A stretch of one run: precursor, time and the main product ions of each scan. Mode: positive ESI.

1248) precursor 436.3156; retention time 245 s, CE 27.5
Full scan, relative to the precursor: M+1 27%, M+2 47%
(376.258,100)

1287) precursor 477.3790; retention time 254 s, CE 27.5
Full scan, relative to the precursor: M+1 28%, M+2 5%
(102.128,100)

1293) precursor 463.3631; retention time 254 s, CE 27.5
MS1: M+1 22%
(88.112,100)

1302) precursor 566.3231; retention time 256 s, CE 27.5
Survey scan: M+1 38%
(86.096,5),
(184.073,100)

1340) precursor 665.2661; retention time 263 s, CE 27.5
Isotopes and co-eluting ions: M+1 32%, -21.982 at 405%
(286.990,100),
(305.000,5),
(665.265,15)

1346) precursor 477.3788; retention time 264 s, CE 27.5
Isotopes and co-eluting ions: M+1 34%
(102.128,100)

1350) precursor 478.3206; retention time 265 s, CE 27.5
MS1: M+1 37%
(102.128,28),
(103.131,6),
(478.321,100)

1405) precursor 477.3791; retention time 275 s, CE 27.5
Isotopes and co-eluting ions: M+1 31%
(102.128,100),
(357.147,5)

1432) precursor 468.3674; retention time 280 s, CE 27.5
(85.028,4),
(184.073,100),
(468.367,7)

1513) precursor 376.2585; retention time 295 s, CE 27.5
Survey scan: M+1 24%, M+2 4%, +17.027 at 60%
(60.383,3),
(69.847,3),
(188.490,3),
(250.576,3),
(302.187,4),
(374.220,3),
(376.259,100)

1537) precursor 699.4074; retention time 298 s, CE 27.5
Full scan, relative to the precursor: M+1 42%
(184.073,100)

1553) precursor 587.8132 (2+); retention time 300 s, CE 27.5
(86.096,29),
(91.811,10),
(104.107,100),
(136.062,8),
(184.073,10),
(240.099,41),
(303.646,5),
(367.194,7),
(385.273,12),
(489.273,8),
(503.188,10),
(587.813,4)

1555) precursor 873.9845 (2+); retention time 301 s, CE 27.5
(86.096,26),
(104.107,17),
(146.982,62),
(184.073,12),
(385.272,7),
(407.254,41),
(408.257,6),
(531.248,100),
(532.251,25),
(590.321,49),
(591.318,6)

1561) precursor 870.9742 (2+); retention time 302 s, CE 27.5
(75.115,5),
(80.399,4),
(82.202,4),
(83.629,5),
(86.096,27),
(86.316,5),
(104.107,100),
(158.622,4),
(184.073,26),
(240.099,20),
(259.642,5),
(279.871,5),
(385.275,8),
(557.774,8),
(587.312,26),
(587.810,9),
(788.901,5),
(881.395,5)

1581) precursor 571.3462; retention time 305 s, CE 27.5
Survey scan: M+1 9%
(86.096,7),
(184.073,100),
(185.077,50),
(186.077,49),
(187.081,7)

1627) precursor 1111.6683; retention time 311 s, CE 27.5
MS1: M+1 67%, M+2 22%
(104.107,9),
(184.073,100),
(568.339,4)

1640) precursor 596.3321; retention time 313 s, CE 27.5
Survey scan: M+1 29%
(86.096,4),
(184.073,100)

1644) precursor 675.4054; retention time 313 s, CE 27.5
(184.073,100)

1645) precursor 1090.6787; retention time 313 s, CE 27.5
(86.096,8),
(146.981,15),
(184.073,100),
(185.077,21),
(186.077,12),
(383.255,6),
(507.247,20),
(566.323,9)

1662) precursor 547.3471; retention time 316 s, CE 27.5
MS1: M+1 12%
(86.096,6),
(184.073,100),
(185.077,51),
(186.077,53),
(187.081,9)

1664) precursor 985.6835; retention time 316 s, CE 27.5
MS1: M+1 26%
(85.028,20),
(145.049,6),
(184.073,6),
(442.352,100)

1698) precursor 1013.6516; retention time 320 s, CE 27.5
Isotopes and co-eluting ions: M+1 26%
(104.107,23),
(184.073,100),
(494.322,12)

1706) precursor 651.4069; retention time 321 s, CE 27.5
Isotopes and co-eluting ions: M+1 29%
(184.073,100)

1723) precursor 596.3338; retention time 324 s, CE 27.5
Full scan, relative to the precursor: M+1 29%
(184.073,100)

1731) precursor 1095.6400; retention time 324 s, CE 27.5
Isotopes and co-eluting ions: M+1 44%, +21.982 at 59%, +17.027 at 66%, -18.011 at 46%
(146.982,5),
(184.073,100)

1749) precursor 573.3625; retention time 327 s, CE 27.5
(86.096,5),
(184.073,100),
(185.077,28),
(186.077,14)

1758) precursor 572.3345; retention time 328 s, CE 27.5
(184.073,100),
(185.077,17),
(186.077,9)

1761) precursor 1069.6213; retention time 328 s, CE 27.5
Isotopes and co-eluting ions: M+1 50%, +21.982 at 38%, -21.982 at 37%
(86.096,5),
(104.107,28),
(146.981,6),
(184.073,100),
(508.252,4),
(544.337,11),
(546.257,5)

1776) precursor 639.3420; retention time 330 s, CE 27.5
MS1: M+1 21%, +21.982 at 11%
(159.058,4),
(175.053,6),
(183.041,6),
(184.097,11),
(261.126,53),
(523.354,5),
(541.366,100)

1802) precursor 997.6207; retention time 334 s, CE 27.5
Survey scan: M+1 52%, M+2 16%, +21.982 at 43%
(86.096,4),
(104.107,79),
(184.073,100),
(502.329,13),
(520.339,52)

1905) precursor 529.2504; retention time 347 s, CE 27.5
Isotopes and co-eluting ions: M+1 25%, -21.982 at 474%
(102.128,10),
(198.974,77),
(313.273,4),
(340.292,5),
(387.288,4),
(388.292,10),
(437.203,100),
(529.250,21)

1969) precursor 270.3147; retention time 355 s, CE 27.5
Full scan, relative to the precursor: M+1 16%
(57.070,1),
(270.315,100)

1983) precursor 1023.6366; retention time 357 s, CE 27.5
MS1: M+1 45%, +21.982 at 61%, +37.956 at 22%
(184.073,100)

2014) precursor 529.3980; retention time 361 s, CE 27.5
(184.073,100),
(388.292,12)

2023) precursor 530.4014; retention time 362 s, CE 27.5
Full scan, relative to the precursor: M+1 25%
(184.073,100),
(185.076,23)

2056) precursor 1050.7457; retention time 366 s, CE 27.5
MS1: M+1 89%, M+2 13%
(104.107,8),
(184.073,100)

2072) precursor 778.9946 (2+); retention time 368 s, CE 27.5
(86.096,16),
(91.809,6),
(104.107,100),
(146.982,26),
(184.073,7),
(339.288,6),
(459.247,59),
(460.254,9),
(485.262,28),
(518.320,46),
(519.325,8),
(544.336,24)

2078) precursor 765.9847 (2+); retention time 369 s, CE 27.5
(86.096,9),
(104.107,100),
(146.982,6),
(184.073,4),
(459.247,73),
(460.249,10),
(518.321,45),
(519.324,7)

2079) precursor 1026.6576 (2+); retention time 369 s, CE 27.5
(86.096,12),
(91.808,4),
(104.107,100),
(146.981,14),
(184.073,55),
(185.076,8),
(459.248,51),
(460.252,6),
(485.266,18),
(496.340,16),
(497.342,11),
(518.321,53),
(519.325,8),
(544.334,17)

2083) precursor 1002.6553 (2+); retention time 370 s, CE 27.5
(86.096,10),
(104.107,100),
(105.110,5),
(184.073,27),
(459.246,13),
(478.329,6),
(496.339,25),
(497.345,4),
(518.321,16),
(519.323,5)

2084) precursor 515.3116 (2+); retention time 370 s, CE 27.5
(86.096,8),
(104.107,100),
(313.273,5),
(478.327,11),
(485.776,8),
(515.312,9)

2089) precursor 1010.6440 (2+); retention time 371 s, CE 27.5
(86.096,5),
(104.107,100),
(184.073,4),
(515.313,6)

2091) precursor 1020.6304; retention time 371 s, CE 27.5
(86.096,5),
(104.107,45),
(105.110,6),
(184.073,100),
(185.077,21),
(186.077,10),
(496.338,8),
(497.341,7),
(498.345,5)

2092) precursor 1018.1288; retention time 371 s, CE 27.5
(104.107,25),
(184.073,100),
(496.339,13),
(522.355,4)

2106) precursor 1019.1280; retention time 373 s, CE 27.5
(104.107,30),
(184.073,100),
(185.077,12),
(496.339,9),
(497.342,8)

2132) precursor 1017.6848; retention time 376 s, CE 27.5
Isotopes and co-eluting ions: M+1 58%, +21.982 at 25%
(86.096,4),
(104.107,77),
(184.073,100),
(478.328,7),
(496.339,27),
(504.344,6),
(522.355,25)

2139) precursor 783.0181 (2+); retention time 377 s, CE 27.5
(86.096,15),
(104.107,100),
(105.110,5),
(184.073,94),
(459.246,36),
(460.252,11),
(492.309,17),
(518.322,19),
(519.321,9),
(551.379,9)

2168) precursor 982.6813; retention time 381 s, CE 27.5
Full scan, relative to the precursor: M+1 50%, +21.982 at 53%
(86.096,5),
(104.107,100),
(184.073,98),
(496.336,7),
(511.388,17),
(529.399,66)

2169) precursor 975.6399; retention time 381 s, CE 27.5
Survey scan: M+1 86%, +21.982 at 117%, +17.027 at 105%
(104.107,87),
(184.073,100),
(504.345,15),
(522.354,66)

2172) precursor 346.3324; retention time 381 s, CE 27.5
(57.034,5),
(58.065,6),
(67.054,7),
(69.070,8),
(81.070,18),
(95.085,5),
(100.971,6),
(107.980,5),
(110.113,5),
(111.117,7),
(121.101,9),
(135.104,5),
(135.117,9),
(196.143,5),
(232.094,5),
(265.886,5),
(346.333,100)

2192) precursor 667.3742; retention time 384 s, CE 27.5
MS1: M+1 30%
(159.059,6),
(175.053,5),
(183.042,6),
(184.073,17),
(184.097,11),
(243.115,7),
(261.126,58),
(359.102,6),
(569.397,100)

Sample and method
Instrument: Thermo Q Exactive Orbitrap
Run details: run type: pooled QC; method: positive mode; sample source: Heart; chromatography: Reversed phase; Imtakt Cadenza CD-C18 (150 x 2.1mm, 3um); material: Heart; genotype: WT
Project: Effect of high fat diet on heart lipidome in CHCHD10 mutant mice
